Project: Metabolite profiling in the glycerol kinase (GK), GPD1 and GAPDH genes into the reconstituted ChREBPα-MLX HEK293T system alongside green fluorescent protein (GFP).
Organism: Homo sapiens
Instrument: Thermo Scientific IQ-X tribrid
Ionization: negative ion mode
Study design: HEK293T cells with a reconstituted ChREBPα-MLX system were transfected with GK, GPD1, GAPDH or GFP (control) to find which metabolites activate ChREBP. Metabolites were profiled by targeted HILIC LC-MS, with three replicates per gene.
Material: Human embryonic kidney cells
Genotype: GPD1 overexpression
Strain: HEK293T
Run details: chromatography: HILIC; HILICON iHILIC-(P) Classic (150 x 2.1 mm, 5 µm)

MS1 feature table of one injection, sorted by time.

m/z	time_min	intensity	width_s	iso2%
123.643	6.94	1.6e4	7	-
111.947	6.94	1.6e4	6	-
374.037	6.94	1.4e4	6	-
628.059	6.94	1.3e4	6	-
503.044	6.94	1.3e4	7	-
263.070	6.94	1.3e4	8	-
418.096	6.94	1.3e4	9	-
286.978	6.96	1.2e5	14	14
378.097	6.96	8.8e4	9	-
125.004	6.96	7.1e4	10	-
521.033	6.96	5.9e4	7	-
181.966	6.96	5.3e4	7	-
165.040	6.96	4.9e4	9	-
241.012	6.96	4.6e4	9	-
537.007	6.96	4.2e4	10	30
771.062	6.96	2.5e4	10	-
164.000	6.96	2.4e4	10	-
273.000	6.96	2.3e4	10	-
646.048	6.96	2.1e4	6	-
89.021	6.96	1.9e4	12	-
348.087	6.96	1.5e4	17	-
124.003	6.99	9.5e4	12	-
245.095	6.99	8.0e4	7	-
324.087	6.99	3.1e4	7	-
306.100	7.01	1.8e5	9	51
72.009	7.01	1.6e5	10	-
322.095	7.01	1.3e5	7	-
305.104	7.01	4.6e4	10	-
244.098	7.01	2.2e4	7	-
265.047	7.01	2.0e4	9	-
250.039	7.01	1.8e4	10	-
382.104	7.04	1.4e5	7	-
267.065	7.04	7.7e4	7	-
129.019	7.04	7.3e4	9	-
119.048	7.04	5.7e4	9	-
399.095	7.04	5.0e4	6	-
508.128	7.04	3.9e4	7	-
159.030	7.04	3.9e4	9	-
321.098	7.04	3.2e4	7	-
297.076	7.04	3.0e4	7	-
